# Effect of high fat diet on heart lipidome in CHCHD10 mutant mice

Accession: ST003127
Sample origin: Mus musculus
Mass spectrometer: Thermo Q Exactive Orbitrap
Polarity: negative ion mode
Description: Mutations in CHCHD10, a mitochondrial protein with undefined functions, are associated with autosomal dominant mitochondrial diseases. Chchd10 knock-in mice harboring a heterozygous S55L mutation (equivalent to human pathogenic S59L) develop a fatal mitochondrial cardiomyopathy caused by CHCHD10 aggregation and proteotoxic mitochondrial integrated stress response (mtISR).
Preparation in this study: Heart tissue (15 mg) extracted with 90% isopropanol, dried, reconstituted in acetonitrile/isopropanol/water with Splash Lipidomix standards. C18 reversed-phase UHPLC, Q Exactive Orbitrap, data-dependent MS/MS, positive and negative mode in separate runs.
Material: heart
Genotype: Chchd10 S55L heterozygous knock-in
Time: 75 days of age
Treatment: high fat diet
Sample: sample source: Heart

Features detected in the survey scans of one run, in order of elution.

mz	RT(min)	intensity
1179.6634	5.02	6.1e5
748.3059	5.02	4.2e5
742.2893	5.02	3.5e5
732.2900	5.02	3.3e5
696.2921	5.02	2.6e5
485.0689	5.02	2.2e5
697.3109	5.02	2.1e5
758.2607	5.02	1.9e5
656.3210	5.02	1.9e5
670.2899	5.02	1.8e5
1247.6498	5.02	1.7e5
810.2769	5.02	1.7e5
764.2809	5.02	1.6e5
1231.6339	5.02	9.6e4
656.3572	5.02	9.4e4
749.2787	5.02	8.5e4
1315.6411	5.02	7.7e4
1299.6199	5.02	7.0e4
410.2368	5.02	6.5e4
1264.6371	5.02	6.1e4
699.3634	5.02	6.0e4
1169.6335	5.02	5.9e4
762.2569	5.02	5.7e4
1188.6370	5.02	5.6e4
1309.6172	5.02	4.9e4
233.1546	5.04	1.3e5
271.2280	5.04	1.2e5
800.2777	5.04	1.2e5
826.2484	5.04	1.1e5
652.3258	5.04	8.9e4
557.2888	5.04	7.9e4
794.2601	5.04	7.3e4
784.2623	5.04	7.2e4
825.2435	5.04	6.5e4
759.2767	5.04	5.8e4
713.3782	5.04	5.6e4
645.3049	5.06	2.0e5
762.2824	5.06	8.4e4
689.2942	5.06	7.6e4
546.2836	5.06	5.0e4
386.2373	5.08	2.5e5
570.2839	5.14	2.5e5
393.1720	5.14	8.3e4
410.1620	5.16	9.4e4
653.3021	5.18	2.4e5
249.9781	5.18	1.1e5
575.2609	5.18	9.0e4
235.9260	5.18	8.2e4
390.8706	5.18	4.9e4
614.2475	5.20	5.6e4
706.2070	5.20	5.5e4
654.2366	5.22	3.4e5
1155.6635	5.22	3.3e5
327.2329	5.22	2.1e5
718.2891	5.22	1.8e5
303.2328	5.22	1.6e5
734.2607	5.22	1.4e5
1199.6493	5.22	1.2e5
1032.5600	5.22	1.1e5
1159.5972	5.22	1.0e5
673.3084	5.22	8.8e4
712.2225	5.22	8.5e4
362.8755	5.22	7.1e4
632.3566	5.22	6.4e4
584.2357	5.22	5.8e4
622.2550	5.24	5.9e5
1131.6630	5.24	5.0e5
1071.5458	5.24	4.7e5
640.3018	5.24	4.7e5
578.3017	5.24	4.5e5
660.2531	5.24	3.1e5
1135.5966	5.24	3.0e5
608.2377	5.24	2.1e5
672.2911	5.24	2.0e5
724.3054	5.24	1.9e5
1165.5868	5.24	1.7e5
624.2020	5.24	1.6e5
672.2080	5.24	1.5e5
1266.9837	5.24	1.3e5
669.2036	5.24	1.2e5
1152.5844	5.24	1.2e5
711.2116	5.24	1.1e5
1187.5707	5.24	1.1e5
665.2053	5.24	1.1e5
1593.8974	5.24	1.1e5
670.2086	5.24	1.0e5
524.5929	5.24	9.8e4
1197.5671	5.24	8.9e4
1087.5192	5.24	8.7e4
868.5172	5.24	8.1e4
523.9554	5.24	7.4e4
1189.5831	5.24	6.9e4
1151.5700	5.24	5.2e4
644.2368	5.26	3.0e5
640.3265	5.26	2.0e5
582.2359	5.26	1.7e5
708.2894	5.26	1.4e5
722.2230	5.26	1.4e5
736.2622	5.26	1.4e5
625.2306	5.26	1.2e5
323.1895	5.26	1.2e5
676.2263	5.26	1.2e5
850.4702	5.26	1.1e5
1203.5851	5.26	9.7e4
786.2767	5.26	9.4e4
622.1767	5.26	8.5e4
728.2408	5.26	8.5e4
1139.5328	5.26	7.5e4
646.2888	5.26	7.3e4
638.2601	5.26	6.3e4
628.3258	5.26	6.2e4
740.2799	5.26	6.1e4
733.2584	5.26	6.1e4
792.2941	5.26	5.3e4
1133.5158	5.28	5.0e4
297.2433	5.30	2.2e5
319.2277	5.30	1.2e5
571.2885	5.30	1.2e5
738.1969	5.30	7.9e4
279.2327	5.32	1.1e5
309.1708	5.32	5.1e4
343.2277	5.33	3.8e5
1107.6629	5.33	3.1e5
1111.5976	5.33	2.2e5
241.1808	5.33	2.0e5
1175.6497	5.33	9.5e4
1168.6338	5.33	5.6e4
533.2882	5.35	4.4e5
700.3057	5.35	4.0e5
1151.6502	5.35	3.9e5
694.2886	5.35	2.9e5
684.2893	5.35	2.6e5
648.2921	5.35	2.5e5
1100.6537	5.35	1.7e5
649.3097	5.35	1.7e5
710.2606	5.35	1.6e5
709.2560	5.35	1.4e5
712.2611	5.35	1.4e5
762.2758	5.35	1.3e5
1219.6374	5.35	1.2e5
716.2795	5.35	1.2e5
778.2488	5.35	1.1e5
768.2928	5.35	1.0e5
678.3099	5.35	8.6e4
608.3571	5.35	8.4e4
780.2485	5.35	7.9e4
830.5018	5.35	7.2e4
1128.5844	5.35	7.0e4
665.3787	5.35	6.4e4
1141.5850	5.35	6.0e4
406.2347	5.35	5.8e4
624.2871	5.35	5.3e4
497.1673	5.35	4.9e4
844.5166	5.37	9.1e4
1173.5686	5.37	7.4e4
1562.9404	5.37	7.1e4
557.2871	5.39	2.3e5
486.3435	5.39	1.9e5
1133.6770	5.39	1.7e5
1112.6006	5.39	1.2e5
1180.5873	5.39	6.4e4
1127.5696	5.39	5.9e4
1163.5681	5.39	5.3e4
682.3335	5.41	1.6e5
554.3239	5.41	7.2e4
604.3206	5.41	6.4e4
291.1602	5.41	5.5e4
1025.5637	5.43	5.4e5
654.3413	5.43	3.7e5
1047.5451	5.43	2.2e5
303.2329	5.43	1.6e5
584.2379	5.43	1.5e5
1087.5984	5.43	1.4e5
529.3118	5.43	9.2e4
1104.5874	5.43	7.7e4
648.2087	5.43	7.5e4
1155.5861	5.43	5.1e4
1094.6290	5.43	5.0e4
585.2567	5.45	5.5e5
1001.5640	5.45	5.2e5
450.2626	5.45	4.0e5
598.2558	5.45	3.0e5
636.2535	5.45	2.5e5
433.2359	5.45	2.3e5
1023.5460	5.45	2.0e5
620.2365	5.45	1.7e5
630.2361	5.45	1.7e5
596.3341	5.45	1.6e5
616.3259	5.45	1.3e5
558.2368	5.45	1.1e5
600.2032	5.45	9.5e4
485.2674	5.45	8.2e4
652.2268	5.45	6.7e4
641.2064	5.45	6.5e4
1077.5594	5.45	6.0e4
207.1389	5.45	5.4e4
1070.6280	5.45	5.4e4
646.2071	5.45	5.2e4
503.3161	5.45	5.2e4
620.2611	5.47	1.1e5
